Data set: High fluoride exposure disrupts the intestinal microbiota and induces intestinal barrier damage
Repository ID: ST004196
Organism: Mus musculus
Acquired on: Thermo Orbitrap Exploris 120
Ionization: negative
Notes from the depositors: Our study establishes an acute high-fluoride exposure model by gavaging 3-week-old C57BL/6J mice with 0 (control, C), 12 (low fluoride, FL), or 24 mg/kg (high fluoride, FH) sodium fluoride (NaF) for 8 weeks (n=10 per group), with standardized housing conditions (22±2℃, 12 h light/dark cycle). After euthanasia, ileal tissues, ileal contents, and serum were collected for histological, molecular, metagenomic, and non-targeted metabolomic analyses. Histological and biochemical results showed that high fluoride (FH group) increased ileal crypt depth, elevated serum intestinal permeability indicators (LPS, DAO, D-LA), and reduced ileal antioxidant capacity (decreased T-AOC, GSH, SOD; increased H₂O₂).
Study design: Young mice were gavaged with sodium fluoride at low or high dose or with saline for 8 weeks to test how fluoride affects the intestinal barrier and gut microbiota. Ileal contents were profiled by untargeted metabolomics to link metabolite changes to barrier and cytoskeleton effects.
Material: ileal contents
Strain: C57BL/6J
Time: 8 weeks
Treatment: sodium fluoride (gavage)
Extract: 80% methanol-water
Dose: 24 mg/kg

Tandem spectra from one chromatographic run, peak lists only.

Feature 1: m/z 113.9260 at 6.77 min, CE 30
113.926 ... 100%
97.931 ... 3%
44.998 ... 2%

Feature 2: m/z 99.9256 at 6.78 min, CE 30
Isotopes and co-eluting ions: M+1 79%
99.926 ... 100%
83.931 ... 2%

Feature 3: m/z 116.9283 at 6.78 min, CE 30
116.928 ... 100%
99.926 ... 2%

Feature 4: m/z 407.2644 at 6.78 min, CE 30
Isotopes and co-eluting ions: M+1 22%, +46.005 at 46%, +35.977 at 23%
389.255 ... 10%
333.227 ... 3%
246.282 ... 2%
231.142 ... 19%
175.116 ... 100%
127.081 ... 2%
123.006 ... 2%

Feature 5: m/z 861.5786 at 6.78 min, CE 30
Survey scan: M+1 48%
653.626 ... 2%
652.625 ... 2%
408.384 ... 2%
369.336 ... 2%
326.269 ... 1%
128.035 ... 2%
128.010 ... 100%
119.035 ... 4%
113.024 ... 1%
101.024 ... 4%

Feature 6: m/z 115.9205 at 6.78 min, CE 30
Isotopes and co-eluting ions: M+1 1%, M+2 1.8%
115.920 ... 100%
99.926 ... 2%

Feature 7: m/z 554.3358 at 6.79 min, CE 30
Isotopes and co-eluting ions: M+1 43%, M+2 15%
508.473 ... 5%
327.275 ... 7%
327.232 ... 15%
326.267 ... 4%
310.274 ... 10%
298.275 ... 17%
283.244 ... 8%
280.263 ... 3%
267.232 ... 10%
255.231 ... 6%
254.248 ... 3%
160.842 ... 3%
152.995 ... 6%
67.041 ... 2%
61.988 ... 100%

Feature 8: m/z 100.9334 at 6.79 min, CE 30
100.933 ... 100%
99.926 ... 1%

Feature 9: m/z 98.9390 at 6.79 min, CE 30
98.939 ... 100%
97.931 ... 1%

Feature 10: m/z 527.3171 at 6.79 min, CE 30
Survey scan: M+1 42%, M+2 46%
527.316 ... 3%
509.216 ... 2%
447.295 ... 1%
447.215 ... 1%
434.264 ... 4%
433.262 ... 100%
403.175 ... 2%
247.971 ... 1%
246.971 ... 1%
116.928 ... 2%
101.933 ... 3%
100.933 ... 11%
80.965 ... 1%

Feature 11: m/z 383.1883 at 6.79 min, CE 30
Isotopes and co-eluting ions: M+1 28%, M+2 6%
383.188 ... 100%
365.178 ... 3%
339.199 ... 15%
337.347 ... 1%
321.188 ... 5%
311.204 ... 1%
116.928 ... 35%
100.933 ... 9%
99.926 ... 2%
84.939 ... 7%

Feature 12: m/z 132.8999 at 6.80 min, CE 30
132.900 ... 15%
116.920 ... 3%
115.920 ... 100%
100.933 ... 23%
